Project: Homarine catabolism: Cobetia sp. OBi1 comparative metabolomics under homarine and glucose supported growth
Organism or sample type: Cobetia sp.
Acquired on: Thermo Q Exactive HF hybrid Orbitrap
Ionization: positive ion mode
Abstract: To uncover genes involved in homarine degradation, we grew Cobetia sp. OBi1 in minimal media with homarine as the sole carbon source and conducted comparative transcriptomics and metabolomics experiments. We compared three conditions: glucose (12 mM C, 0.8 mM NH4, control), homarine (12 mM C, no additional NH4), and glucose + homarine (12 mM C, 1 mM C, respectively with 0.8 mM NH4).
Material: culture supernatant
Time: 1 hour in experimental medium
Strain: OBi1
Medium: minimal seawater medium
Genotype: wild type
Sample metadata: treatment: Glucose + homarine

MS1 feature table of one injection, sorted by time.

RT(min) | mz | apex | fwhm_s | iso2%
15.22 | 156.077 | 1.7e4 | 21 | -
15.23 | 62.983 | 1.4e5 | 61 | -
15.25 | 277.062 | 2.9e4 | 155 | -
15.26 | 139.988 | 1.5e5 | 112 | -
15.26 | 196.995 | 1.7e4 | 111 | -
15.31 | 322.911 | 3.5e4 | 144 | -
15.36 | 75.056 | 9.7e4 | 354 | -
15.42 | 62.983 | 1.5e5 | 10 | -
15.44 | 75.101 | 1.3e5 | 22 | -
15.44 | 128.107 | 1.8e4 | 27 | -
15.46 | 144.102 | 1.7e4 | 79 | -
15.54 | 139.988 | 1.4e5 | 14 | -
15.54 | 399.891 | 1.9e4 | 125 | -
15.55 | 219.048 | 1.7e4 | 93 | -
15.55 | 249.103 | 1.7e4 | 28 | -
15.60 | 62.983 | 1.5e5 | 18 | -
15.62 | 76.076 | 2.2e4 | 41 | -
15.63 | 71.061 | 1.3e5 | 37 | -
15.68 | 141.114 | 2.0e4 | 142 | -
15.76 | 120.056 | 4.1e4 | 13 | -
15.76 | 86.097 | 3.0e4 | 19 | -
15.76 | 137.057 | 2.5e4 | 16 | -
15.76 | 120.081 | 1.8e4 | 13 | -
15.78 | 96.056 | 6.9e4 | 20 | -
15.78 | 85.052 | 3.9e4 | 15 | -
15.78 | 108.056 | 1.8e4 | 41 | -
15.79 | 86.061 | 9.7e4 | 66 | -
15.79 | 70.041 | 2.7e4 | 24 | -
15.82 | 113.046 | 2.0e4 | 24 | -
15.82 | 135.067 | 1.7e4 | 16 | -
15.86 | 84.064 | 1.5e5 | 10 | -
15.86 | 111.092 | 1.0e5 | 44 | -
15.86 | 99.092 | 1.6e4 | 118 | -
15.87 | 83.086 | 1.7e4 | 39 | -
15.89 | 375.117 | 1.8e4 | 35 | -
15.89 | 101.985 | 1.7e4 | 27 | -
15.90 | 75.101 | 1.3e5 | 21 | -
15.90 | 136.076 | 2.1e4 | 35 | -
15.90 | 134.072 | 1.9e4 | 109 | -
15.90 | 334.090 | 1.8e4 | 54 | -
15.92 | 172.153 | 2.0e4 | 31 | -
15.92 | 61.068 | 1.9e4 | 69 | -
15.93 | 74.061 | 1.0e5 | 221 | -
15.97 | 71.061 | 1.3e5 | 32 | -
15.98 | 101.116 | 2.2e4 | 33 | -
16.00 | 261.947 | 1.7e4 | 30 | -
16.01 | 165.071 | 2.5e4 | 63 | -
16.03 | 158.166 | 1.7e4 | 122 | -
16.06 | 75.101 | 1.2e5 | 38 | -
16.06 | 183.161 | 1.9e4 | 167 | -
16.14 | 122.082 | 1.2e5 | 118 | -
16.22 | 75.094 | 1.8e4 | 57 | -
16.24 | 111.092 | 1.1e5 | 26 | -
16.30 | 128.082 | 1.7e4 | 48 | -
16.37 | 294.952 | 3.1e4 | 367 | -
16.41 | 329.280 | 1.9e4 | 29 | -
16.43 | 84.064 | 1.5e5 | 13 | -
16.46 | 122.547 | 3.6e4 | 16 | -
16.51 | 140.986 | 1.7e4 | 63 | -
16.56 | 211.170 | 1.8e4 | 210 | -
16.57 | 130.159 | 1.3e5 | 8 | -
16.57 | 111.092 | 9.3e4 | 25 | -
16.59 | 84.064 | 1.5e5 | 32 | -
16.59 | 145.986 | 1.8e4 | 159 | -
16.64 | 152.092 | 3.5e4 | 33 | -
16.73 | 323.063 | 1.9e4 | 48 | -
16.79 | 75.101 | 1.2e5 | 15 | -
16.79 | 208.021 | 2.8e4 | 58 | -
16.79 | 398.041 | 2.2e4 | 90 | -
16.79 | 97.065 | 1.6e4 | 25 | -
16.81 | 219.048 | 1.7e4 | 187 | -
16.83 | 101.985 | 1.7e4 | 21 | -
16.84 | 96.045 | 1.2e5 | 133 | -
16.84 | 86.097 | 3.8e4 | 12 | -
16.84 | 198.017 | 2.6e4 | 50 | -
16.84 | 134.072 | 2.2e4 | 30 | -
16.84 | 411.990 | 2.1e4 | 27 | -
16.84 | 186.186 | 2.0e4 | 162 | -
16.84 | 138.103 | 1.9e4 | 11 | -
16.84 | 198.009 | 1.7e4 | 29 | -
16.86 | 96.056 | 7.8e4 | 17 | -
16.86 | 85.052 | 4.7e4 | 9 | -
16.86 | 120.056 | 4.2e4 | 9 | -
16.86 | 170.998 | 2.5e4 | 66 | -
16.86 | 153.077 | 2.0e4 | 50 | -
16.86 | 84.081 | 1.8e4 | 28 | -
16.86 | 126.078 | 1.7e4 | 59 | -
16.87 | 272.143 | 5.1e4 | 69 | -
16.87 | 133.097 | 4.6e4 | 39 | -
16.87 | 70.041 | 2.0e4 | 21 | -
16.89 | 186.953 | 1.5e5 | 179 | -
16.89 | 181.015 | 1.0e5 | 188 | -
16.89 | 137.071 | 2.4e4 | 139 | -
16.89 | 292.971 | 2.3e4 | 80 | -
16.89 | 97.052 | 2.3e4 | 18 | -
16.89 | 140.144 | 1.9e4 | 80 | -
16.91 | 130.159 | 1.4e5 | 20 | -
16.91 | 200.969 | 1.2e5 | 103 | -
16.91 | 188.948 | 6.3e4 | 93 | -
16.91 | 335.978 | 2.1e4 | 248 | -
16.91 | 250.051 | 1.9e4 | 17 | -
16.91 | 122.060 | 1.7e4 | 8 | -
16.91 | 536.166 | 1.6e4 | 86 | -
16.92 | 196.013 | 2.9e4 | 51 | -
16.92 | 251.957 | 2.4e4 | 37 | -
16.94 | 93.022 | 9.3e4 | 723 | -
16.94 | 249.962 | 4.7e4 | 80 | -
16.94 | 268.993 | 3.4e4 | 54 | -
16.94 | 165.991 | 3.1e4 | 46 | -
16.94 | 284.971 | 2.9e4 | 47 | -
16.94 | 182.980 | 2.0e4 | 42 | -
16.95 | 113.108 | 1.5e5 | 129 | -
16.95 | 158.986 | 7.0e4 | 63 | -
16.95 | 216.980 | 5.9e4 | 152 | -
16.95 | 306.953 | 5.0e4 | 70 | -
16.95 | 115.965 | 3.4e4 | 46 | -
16.95 | 210.029 | 3.4e4 | 62 | -
16.95 | 325.998 | 2.7e4 | 39 | -
16.95 | 117.103 | 1.9e4 | 184 | -
16.95 | 144.081 | 1.7e4 | 26 | -
16.97 | 118.087 | 1.5e5 | 50 | -
16.97 | 180.982 | 9.2e4 | 197 | -
16.97 | 136.950 | 4.7e4 | 94 | -
16.98 | 194.998 | 1.1e5 | 173 | -
16.98 | 148.112 | 2.0e4 | 33 | -
17.00 | 214.984 | 1.4e5 | 174 | -
17.00 | 71.061 | 1.3e5 | 59 | -
17.00 | 86.061 | 1.1e5 | 75 | -
17.00 | 166.966 | 3.7e4 | 129 | -
17.00 | 308.948 | 2.5e4 | 63 | -
17.01 | 75.101 | 1.2e5 | 26 | -
17.01 | 194.006 | 2.7e4 | 42 | -
17.03 | 75.056 | 1.0e5 | 115 | -
17.03 | 222.951 | 5.3e4 | 73 | -
17.03 | 210.930 | 5.0e4 | 67 | -
17.03 | 310.045 | 1.7e4 | 26 | -
17.05 | 209.013 | 1.3e5 | 216 | -
17.06 | 169.002 | 5.6e4 | 102 | -
17.06 | 345.887 | 2.8e4 | 19 | -
17.06 | 183.018 | 2.6e4 | 59 | -
17.06 | 224.946 | 2.3e4 | 108 | -
17.06 | 131.163 | 1.7e4 | 76 | -
17.08 | 208.935 | 1.2e5 | 91 | -
17.08 | 183.010 | 4.5e4 | 73 | -
17.08 | 224.909 | 2.4e4 | 87 | -
17.08 | 347.883 | 2.2e4 | 25 | -
17.08 | 175.054 | 1.7e4 | 14 | -
17.09 | 164.971 | 9.0e4 | 151 | -
17.09 | 141.984 | 8.2e4 | 185 | -
17.09 | 196.995 | 1.9e4 | 74 | -
17.11 | 181.997 | 4.4e4 | 68 | -
17.11 | 183.993 | 2.0e4 | 51 | -
17.11 | 211.011 | 1.9e4 | 38 | -
17.11 | 284.197 | 1.9e4 | 28 | -
17.13 | 230.917 | 7.4e4 | 90 | -
17.13 | 202.964 | 4.3e4 | 147 | -
17.13 | 159.031 | 1.8e4 | 19 | -
17.13 | 119.061 | 1.7e4 | 26 | -
17.13 | 124.004 | 1.7e4 | 76 | -
17.14 | 111.092 | 1.0e5 | 21 | -
17.17 | 164.137 | 2.1e4 | 233 | -
17.19 | 84.064 | 1.5e5 | 15 | -
17.19 | 97.077 | 1.2e5 | 96 | -
17.19 | 100.088 | 9.7e4 | 92 | -
17.20 | 130.159 | 1.3e5 | 8 | -
17.22 | 234.186 | 1.7e4 | 72 | -
17.27 | 288.290 | 1.6e4 | 27 | -
17.28 | 375.117 | 1.6e4 | 68 | -
17.31 | 209.154 | 1.6e4 | 5 | -
17.33 | 230.085 | 1.8e4 | 113 | -
17.35 | 422.868 | 1.6e4 | 64 | -
17.36 | 130.159 | 1.3e5 | 31 | -
17.36 | 141.114 | 1.9e4 | 42 | -
17.36 | 100.040 | 1.7e4 | 52 | -
17.38 | 244.934 | 2.0e4 | 25 | -
17.43 | 411.990 | 1.8e4 | 9 | -
17.49 | 84.064 | 1.2e5 | 15 | -
17.57 | 302.102 | 1.9e4 | 270 | -
17.60 | 84.064 | 1.4e5 | 22 | -
17.60 | 101.072 | 1.2e5 | 18 | -
17.60 | 97.077 | 1.1e5 | 39 | -
17.60 | 122.007 | 1.0e5 | 184 | -
17.60 | 318.080 | 3.7e4 | 428 | -
17.60 | 120.056 | 2.7e4 | 24 | -
17.60 | 250.051 | 1.7e4 | 58 | -
17.67 | 118.087 | 1.5e5 | 59 | -
17.67 | 128.107 | 1.7e4 | 143 | -
17.68 | 126.078 | 1.8e4 | 27 | -
17.68 | 140.959 | 1.7e4 | 43 | -
17.72 | 127.051 | 2.0e4 | 154 | -
17.72 | 362.899 | 1.7e4 | 26 | -
17.73 | 72.082 | 1.5e5 | 5 | -
17.73 | 75.056 | 9.8e4 | 10 | -
17.75 | 452.882 | 3.5e4 | 249 | -
17.75 | 373.946 | 2.1e4 | 87 | -
17.75 | 181.031 | 1.9e4 | 75 | -
17.75 | 77.039 | 1.7e4 | 108 | -
17.75 | 122.970 | 1.7e4 | 50 | -
17.76 | 100.113 | 9.3e4 | 268 | -
17.76 | 283.070 | 8.4e4 | 459 | -
